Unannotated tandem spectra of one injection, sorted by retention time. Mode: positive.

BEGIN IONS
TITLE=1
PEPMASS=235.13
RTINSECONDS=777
106.900 6
109.074 4
119.051 3
122.985 30
124.949 3
126.071 3
137.045 5
147.019 16
149.131 2
150.925 6
157.012 6
161.094 11
163.161 3
173.032 6
175.019 18
177.030 5
178.978 32
189.102 27
190.236 2
190.976 9
193.051 18
199.144 4
205.096 2
207.061 16
212.238 2
217.030 100
217.955 14
220.155 5
END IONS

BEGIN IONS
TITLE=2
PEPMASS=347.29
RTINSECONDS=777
156.009 9
174.089 98
214.165 100
228.245 3
229.225 3
241.216 2
245.102 3
254.969 3
259.096 2
265.310 4
269.161 3
273.071 4
283.106 4
285.205 4
287.142 5
290.940 2
301.076 16
302.036 4
303.011 5
311.081 14
315.031 3
319.187 6
329.059 93
330.175 13
END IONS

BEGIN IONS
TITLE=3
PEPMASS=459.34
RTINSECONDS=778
349.146 2
353.151 3
354.159 3
355.032 5
361.148 2
363.167 2
367.406 3
377.218 3
385.250 3
395.170 2
397.090 4
397.982 2
399.090 3
399.875 2
405.329 3
413.190 17
415.236 11
416.264 3
417.304 3
423.142 15
424.247 8
427.088 8
431.054 4
440.499 4
441.141 100
442.085 31
443.265 3
END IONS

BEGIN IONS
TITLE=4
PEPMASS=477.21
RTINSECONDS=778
377.375 4
388.068 3
388.976 3
395.392 3
397.426 3
399.350 2
405.230 3
413.053 11
414.477 2
415.196 4
416.387 3
417.252 5
418.146 4
423.122 4
429.842 3
431.151 14
432.108 12
433.228 10
434.226 4
440.372 8
441.111 13
445.258 3
448.689 3
458.237 43
459.052 100
460.112 14
467.706 5
END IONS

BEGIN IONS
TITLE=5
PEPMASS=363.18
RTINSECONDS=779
230.061 3
275.100 3
281.342 2
285.146 3
291.098 3
299.188 7
301.170 4
303.237 4
309.166 3
316.295 3
317.151 17
318.164 5
319.155 6
327.098 15
335.176 4
344.231 12
345.026 100
346.105 10
END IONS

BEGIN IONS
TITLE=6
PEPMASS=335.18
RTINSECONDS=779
173.136 2
229.203 2
243.017 2
253.064 2
262.953 3
265.150 2
271.195 5
273.321 2
275.086 6
281.124 3
289.033 18
290.174 5
291.150 9
293.084 3
299.066 16
302.967 5
307.188 3
317.078 100
318.136 7
END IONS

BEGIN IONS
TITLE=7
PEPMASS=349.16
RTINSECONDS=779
156.066 11
157.130 9
174.144 78
175.062 74
176.015 6
214.166 49
215.208 100
216.062 12
217.150 3
256.971 2
261.125 3
271.153 5
273.212 2
275.027 3
285.215 4
287.152 5
289.145 3
291.031 2
294.999 3
303.016 21
304.154 4
305.180 5
306.985 2
313.055 19
321.147 5
330.314 8
331.106 98
332.054 7
END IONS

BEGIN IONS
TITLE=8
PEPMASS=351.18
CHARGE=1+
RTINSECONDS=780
127.918 2
176.064 3
215.176 3
241.185 2
263.029 2
271.102 2
277.066 3
286.974 6
289.123 4
291.162 7
296.968 3
305.073 14
306.071 7
307.159 5
315.134 15
319.141 2
323.194 3
332.219 10
333.000 100
334.092 11
END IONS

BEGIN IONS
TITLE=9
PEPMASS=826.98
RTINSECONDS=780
276.830 6
305.991 6
422.681 4
454.362 4
494.154 4
519.394 4
569.166 4
570.550 5
634.241 5
701.050 4
702.397 4
715.988 5
726.391 3
747.255 9
753.095 4
757.065 3
765.105 5
772.848 9
777.488 5
780.055 4
782.118 14
783.018 16
790.376 15
791.290 16
794.080 3
808.078 35
808.952 100
817.165 11
END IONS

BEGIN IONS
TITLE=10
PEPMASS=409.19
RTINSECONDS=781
265.043 2
289.220 2
309.234 4
311.354 2
317.189 3
322.071 2
327.293 4
331.375 2
335.162 2
338.412 3
345.075 6
347.130 6
348.997 5
355.021 4
362.996 13
364.299 4
365.226 10
367.099 3
373.124 22
381.048 2
390.393 12
391.088 100
392.022 16
END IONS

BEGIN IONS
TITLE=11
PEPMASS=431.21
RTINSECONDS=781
221.117 2
311.168 2
329.072 2
333.198 2
338.786 3
345.239 3
351.338 3
357.086 3
359.053 4
367.067 8
367.948 4
369.145 6
371.319 3
373.136 3
385.099 14
386.177 8
387.065 7
388.097 4
394.460 6
395.120 13
396.235 2
398.942 5
403.157 4
412.197 7
413.059 100
414.020 13
END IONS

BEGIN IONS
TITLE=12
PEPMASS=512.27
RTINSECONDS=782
172.998 24
305.306 3
349.221 9
367.131 23
375.218 2
380.994 3
389.001 3
406.264 2
439.320 2
450.387 3
458.209 2
459.143 4
466.138 7
467.036 3
467.657 2
468.274 12
476.205 10
477.016 100
480.019 8
484.296 4
494.096 75
495.000 64
502.477 4
503.170 14
503.904 4
END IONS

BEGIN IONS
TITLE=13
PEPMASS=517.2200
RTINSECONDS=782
257.161 2
261.221 4
327.306 3
345.324 4
371.122 28
372.069 3
389.183 93
390.173 21
417.192 2
427.243 4
430.992 3
453.261 4
454.203 3
455.371 2
456.129 3
461.335 3
463.228 4
471.212 6
472.298 3
473.226 19
474.324 3
481.210 19
485.378 3
490.239 3
498.351 12
499.211 100
500.212 13
508.374 2
END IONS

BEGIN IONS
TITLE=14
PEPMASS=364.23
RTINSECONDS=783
218.100 9
232.079 2
251.196 2
260.165 100
276.137 2
282.157 3
286.163 2
300.108 3
301.298 5
302.210 3
304.258 5
305.075 3
318.281 8
319.091 8
320.275 2
321.254 3
322.178 12
328.103 8
329.086 4
331.374 2
332.061 2
336.118 5
345.365 4
346.120 63
347.123 26
354.815 3
END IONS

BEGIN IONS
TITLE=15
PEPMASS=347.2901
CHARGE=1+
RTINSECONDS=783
156.114 12
174.162 98
175.141 11
214.131 100
215.132 16
END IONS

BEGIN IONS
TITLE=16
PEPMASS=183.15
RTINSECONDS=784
80.955 3
95.057 2
98.937 4
108.909 3
110.945 3
111.876 3
122.962 16
124.127 5
124.982 4
126.984 3
132.942 3
134.917 2
136.918 15
137.821 4
139.029 8
140.962 27
141.892 55
147.027 2
151.038 8
151.991 2
153.194 2
154.956 24
164.965 100
166.170 18
END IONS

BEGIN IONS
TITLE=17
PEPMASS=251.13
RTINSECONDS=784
124.959 2
149.076 3
160.915 3
163.062 5
173.142 3
177.054 4
179.037 5
187.205 5
189.158 3
191.032 13
192.146 3
193.051 3
205.042 15
206.177 3
206.994 4
209.097 7
215.094 8
219.236 3
223.068 6
232.169 9
233.089 100
234.041 5
END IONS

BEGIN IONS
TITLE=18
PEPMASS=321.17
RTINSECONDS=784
173.155 2
191.126 2
231.013 3
233.232 3
243.149 4
247.072 6
257.021 6
261.126 6
263.282 3
265.156 2
267.047 4
275.118 17
276.130 3
276.994 10
279.137 3
285.074 17
288.996 4
293.163 6
303.026 100
304.115 5
END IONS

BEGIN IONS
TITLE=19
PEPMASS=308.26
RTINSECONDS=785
113.933 4
119.014 3
128.146 2
133.020 4
161.153 5
204.033 100
231.151 3
232.022 6
248.154 10
262.278 17
263.068 6
264.045 2
266.045 5
272.093 4
276.059 3
290.134 71
291.078 16
END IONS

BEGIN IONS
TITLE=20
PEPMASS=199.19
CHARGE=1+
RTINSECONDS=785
69.004 4
72.000 3
83.001 6
83.950 4
85.993 3
96.038 5
96.853 5
98.009 8
100.090 4
108.093 3
111.008 5
112.022 3
122.056 4
134.939 3
136.826 4
139.005 5
153.157 9
154.079 4
155.086 3
156.142 3
157.092 15
158.044 12
161.096 8
166.888 8
170.953 16
180.975 100
181.974 6
183.956 3
END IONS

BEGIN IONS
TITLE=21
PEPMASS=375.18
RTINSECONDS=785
241.257 3
292.962 3
311.275 4
313.208 4
315.038 3
316.251 2
317.208 2
328.110 4
329.079 14
330.189 6
331.082 7
332.163 3
333.274 2
339.039 12
339.916 2
343.064 4
346.152 3
347.030 5
356.281 21
357.074 100
358.075 10
END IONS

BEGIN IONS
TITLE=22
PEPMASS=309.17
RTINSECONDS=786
161.028 2
179.185 2
201.154 2
203.045 3
204.059 16
205.094 14
218.986 3
231.116 4
235.205 4
245.143 6
248.248 8
249.148 6
251.128 2
261.143 3
262.253 2
263.051 12
264.050 4
265.192 4
266.034 2
267.097 5
273.107 13
277.031 3
281.070 7
290.317 27
291.094 100
292.113 7
END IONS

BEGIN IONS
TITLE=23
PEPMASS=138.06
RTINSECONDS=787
81.014 7
95.960 100
96.889 39
108.114 2
109.888 47
110.918 2
117.008 4
120.027 32
121.034 8
END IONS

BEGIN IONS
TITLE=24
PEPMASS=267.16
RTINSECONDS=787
153.195 3
161.083 3
179.086 2
197.077 2
203.150 3
205.180 2
207.102 6
209.078 3
211.080 4
221.038 11
222.099 2
222.982 4
225.095 7
231.081 11
235.114 3
239.132 7
249.035 100
250.052 4
END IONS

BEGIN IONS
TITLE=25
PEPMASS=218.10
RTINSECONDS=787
123.111 2
125.972 22
138.055 8
141.151 4
144.151 4
146.051 4
148.091 2
151.974 3
157.161 3
157.939 3
159.105 7
161.085 6
162.042 3
167.961 84
172.032 11
173.063 8
174.043 13
175.143 6
176.165 13
176.996 13
182.100 5
186.033 51
190.020 17
200.002 100
201.119 65
203.060 3
END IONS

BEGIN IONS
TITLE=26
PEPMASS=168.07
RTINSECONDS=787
97.890 4
107.952 2
109.060 2
121.898 5
123.888 12
125.081 3
125.935 100
126.937 6
137.975 11
139.996 21
149.970 35
151.012 6
END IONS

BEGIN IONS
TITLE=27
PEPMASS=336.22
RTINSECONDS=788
117.052 4
118.985 10
158.115 4
161.194 3
176.020 7
190.217 15
234.159 14
249.223 3
250.148 7
254.269 4
262.168 3
272.185 6
273.092 4
274.137 7
275.025 4
276.260 42
290.149 23
291.176 18
292.226 10
293.175 5
294.173 91
300.255 12
301.081 5
305.794 3
308.190 8
308.991 6
318.062 100
319.043 40
END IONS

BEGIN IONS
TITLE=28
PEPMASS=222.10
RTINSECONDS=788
87.922 15
97.960 5
102.025 3
116.066 6
129.954 9
137.006 2
143.985 3
146.916 3
147.959 53
151.067 2
152.141 3
158.096 3
161.978 7
163.119 4
164.043 2
165.088 3
175.092 3
176.089 8
177.082 6
178.180 11
179.036 5
180.051 6
190.169 3
194.081 10
201.045 2
203.153 7
204.042 100
205.124 5
END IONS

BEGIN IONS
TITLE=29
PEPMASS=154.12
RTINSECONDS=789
72.006 29
83.033 19
85.007 9
94.984 5
97.963 100
107.987 17
109.008 15
110.074 47
111.930 79
113.006 5
124.053 5
126.003 42
135.974 75
137.070 19
139.149 3
END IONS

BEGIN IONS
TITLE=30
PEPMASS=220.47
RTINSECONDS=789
116.097 4
123.941 3
133.134 3
135.174 4
137.011 5
138.045 6
151.058 3
152.020 4
160.034 7
160.930 11
162.083 4
162.984 7
174.109 11
175.072 26
176.099 8
177.084 12
178.066 13
179.118 13
184.933 6
188.122 4
189.098 5
192.116 22
193.055 13
202.085 100
203.031 78
203.919 9
205.182 5
206.015 6
END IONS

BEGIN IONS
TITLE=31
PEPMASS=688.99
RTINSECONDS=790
372.994 4
446.895 6
489.988 5
498.541 3
560.984 4
580.321 3
582.379 4
607.185 7
608.781 4
612.041 3
614.003 3
617.063 3
626.143 11
627.119 11
634.046 3
642.211 8
644.319 9
645.077 14
652.089 13
653.201 21
656.372 4
666.345 3
668.100 10
669.697 6
670.298 100
671.238 95
679.218 5
680.205 4
END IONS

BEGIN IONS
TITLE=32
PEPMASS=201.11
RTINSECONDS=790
136.994 27
145.167 2
154.960 13
159.108 7
159.994 4
173.203 9
183.006 100
186.125 2
END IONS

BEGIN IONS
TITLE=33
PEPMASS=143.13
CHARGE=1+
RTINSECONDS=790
68.967 2
70.923 10
83.030 16
83.964 4
97.063 24
97.963 5
100.031 12
100.969 6
102.096 11
107.074 6
110.983 7
115.061 15
124.894 100
125.987 26
127.936 13
END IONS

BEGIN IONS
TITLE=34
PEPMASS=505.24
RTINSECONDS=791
298.981 2
305.276 3
307.054 2
359.996 3
387.196 3
409.401 4
423.174 6
425.254 4
431.096 2
433.062 3
435.773 4
441.112 8
443.092 9
443.968 4
450.891 4
458.288 2
458.925 9
460.225 7
461.186 14
462.319 3
469.190 24
470.077 4
477.348 4
484.807 2
487.082 100
487.919 26
495.477 5
496.825 5
END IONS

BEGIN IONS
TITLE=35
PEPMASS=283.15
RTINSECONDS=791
167.017 3
183.064 2
193.094 2
195.165 2
219.139 5
223.159 6
225.158 2
236.965 12
239.038 9
241.143 4
247.051 14
250.946 2
253.117 2
255.192 7
265.077 100
265.987 8
END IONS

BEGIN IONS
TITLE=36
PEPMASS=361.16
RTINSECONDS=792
255.209 2
273.091 5
279.068 2
287.219 2
289.155 3
299.197 4
301.004 7
307.121 4
315.022 18
316.159 4
317.014 6
325.114 13
329.257 2
332.972 3
342.207 12
343.037 100
344.092 10
END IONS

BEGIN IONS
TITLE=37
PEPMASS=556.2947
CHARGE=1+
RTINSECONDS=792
173.077 20
217.164 8
305.134 11
345.254 3
389.328 3
393.109 23
411.130 28
419.109 5
433.267 3
451.250 3
475.377 3
477.262 14
492.286 3
494.488 4
498.028 3
503.012 7
510.323 3
511.304 8
512.282 18
513.178 10
514.031 4
519.310 5
520.484 19
521.093 100
537.208 10
538.076 91
539.054 66
547.080 6
END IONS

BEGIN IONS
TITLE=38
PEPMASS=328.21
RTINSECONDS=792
172.109 2
192.180 3
224.072 3
225.122 2
237.175 2
239.141 2
246.283 2
251.140 3
254.165 3
256.097 3
265.255 6
267.068 2
268.121 5
279.814 2
282.062 15
283.055 36
284.179 10
285.083 6
286.056 6
292.148 6
292.912 11
299.221 3
300.134 8
301.098 4
310.083 100
311.117 52
313.149 3
END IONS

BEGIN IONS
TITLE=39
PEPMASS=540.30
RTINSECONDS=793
173.102 8
217.024 6
261.051 35
367.100 16
368.170 3
389.261 11
412.134 4
459.026 6
468.019 4
477.328 100
478.241 6
479.325 3
481.169 3
486.761 4
487.419 3
494.333 18
495.031 45
496.055 11
497.126 5
504.139 18
505.029 20
508.160 10
509.115 3
512.241 4
518.185 6
521.182 8
522.083 80
523.167 73
END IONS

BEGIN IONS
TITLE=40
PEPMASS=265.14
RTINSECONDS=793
161.073 3
163.085 2
175.152 3
187.049 3
195.043 2
201.031 4
203.187 3
205.094 12
207.144 3
215.059 4
219.123 17
220.064 2
221.154 7
223.011 7
229.166 7
233.171 3
237.016 8
247.021 100
248.147 4
END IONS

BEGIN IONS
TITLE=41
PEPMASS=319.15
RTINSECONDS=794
187.127 2
199.198 3
213.133 3
217.130 2
227.111 3
231.100 2
237.195 3
245.136 2
255.061 9
257.219 5
259.104 7
265.016 3
273.084 24
275.095 12
276.986 6
283.095 18
286.986 7
288.806 2
291.008 6
301.028 100
302.153 7
END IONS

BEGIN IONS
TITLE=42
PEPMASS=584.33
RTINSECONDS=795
172.939 8
217.120 6
261.128 4
305.162 7
393.381 17
410.867 10
433.838 4
441.194 4
477.172 13
502.746 8
507.283 5
520.124 5
521.261 28
524.308 6
530.254 4
531.205 4
538.131 7
539.183 5
540.243 14
541.213 6
548.078 20
549.128 13
555.503 4
556.157 4
565.240 4
566.198 100
567.055 40
575.229 6
END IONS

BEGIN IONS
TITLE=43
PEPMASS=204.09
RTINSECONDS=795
125.938 58
129.019 2
137.999 9
144.081 8
144.937 2
148.108 3
158.133 3
159.113 2
160.192 2
160.843 3
162.121 6
167.956 35
172.028 5
176.135 9
185.913 100
187.009 8
END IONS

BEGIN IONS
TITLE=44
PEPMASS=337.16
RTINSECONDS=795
117.015 2
119.013 7
160.883 2
177.223 2
190.002 4
191.038 3
220.975 2
234.156 6
235.209 3
245.193 3
250.192 6
251.182 2
259.067 2
275.076 4
276.153 15
277.142 9
283.339 4
291.098 15
292.120 3
293.031 2
294.094 36
295.163 15
301.066 14
305.066 3
309.221 6
318.264 5
319.087 100
320.115 6
END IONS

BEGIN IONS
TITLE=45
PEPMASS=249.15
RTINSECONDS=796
143.019 4
145.086 8
159.023 5
161.063 3
163.051 8
164.939 2
171.150 3
175.104 6
185.140 12
187.124 3
189.032 17
191.056 4
193.070 6
203.040 23
204.166 2
205.081 4
207.165 7
213.085 8
217.010 2
221.083 11
231.057 100
232.127 6
END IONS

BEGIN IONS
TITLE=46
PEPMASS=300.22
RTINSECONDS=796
138.004 3
174.029 6
179.210 2
214.060 4
240.111 100
254.073 2
255.039 3
256.107 2
282.019 18
283.092 10
END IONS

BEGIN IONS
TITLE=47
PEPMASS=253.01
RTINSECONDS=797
106.959 66
125.043 16
147.106 2
161.161 2
173.157 2
175.066 2
189.110 3
191.985 2
192.904 8
195.023 3
197.048 4
206.010 3
207.002 15
209.040 3
211.047 5
217.018 6
221.021 3
225.079 7
234.065 23
235.031 100
235.891 2
END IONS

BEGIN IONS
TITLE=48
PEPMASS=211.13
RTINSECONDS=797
108.963 2
110.913 3
125.099 2
133.040 2
141.914 2
143.065 3
146.923 4
149.040 6
151.046 12
151.852 3
153.022 5
154.981 5
165.027 6
166.100 2
167.195 3
169.039 15
175.065 17
179.179 5
181.114 5
182.980 12
193.030 100
196.161 2
END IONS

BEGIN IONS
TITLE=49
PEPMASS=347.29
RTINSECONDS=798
156.157 11
174.093 97
214.155 100
255.143 2
265.186 2
267.194 3
283.152 4
285.058 4
287.171 3
301.072 11
303.113 4
304.170 2
311.120 9
315.191 3
319.033 2
329.026 59
330.118 9
END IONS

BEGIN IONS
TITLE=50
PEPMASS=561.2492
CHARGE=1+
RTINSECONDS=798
327.259 7
345.157 13
410.185 3
415.260 16
433.197 55
434.245 8
450.209 3
455.162 7
456.362 5
473.280 27
474.321 5
479.279 5
497.724 7
499.364 9
501.194 6
502.346 4
503.092 3
507.111 3
514.201 6
515.178 11
516.065 12
517.333 11
525.050 23
525.941 4
529.226 5
542.304 35
543.147 100
544.106 27
END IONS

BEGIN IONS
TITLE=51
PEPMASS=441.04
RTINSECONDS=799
233.266 3
234.797 3
277.173 3
297.032 3
303.160 3
309.251 3
348.840 2
354.814 4
359.298 6
362.129 2
367.233 2
377.232 8
378.267 2
379.051 3
380.195 3
381.147 3
387.244 4
393.983 3
395.114 15
395.943 9
397.107 8
404.179 9
405.036 23
409.159 3
413.107 7
422.122 52
423.055 100
424.089 12
END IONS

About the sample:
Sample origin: Ircinia campana
MS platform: 7T LTQ FT Ultra, Thermo Fisher Scientific
Treatment: exhalent seawater
Setting: near-shore hard bottom reef
Material: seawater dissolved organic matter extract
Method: reverse phase LC, positive ESI, FT-ICR
Project: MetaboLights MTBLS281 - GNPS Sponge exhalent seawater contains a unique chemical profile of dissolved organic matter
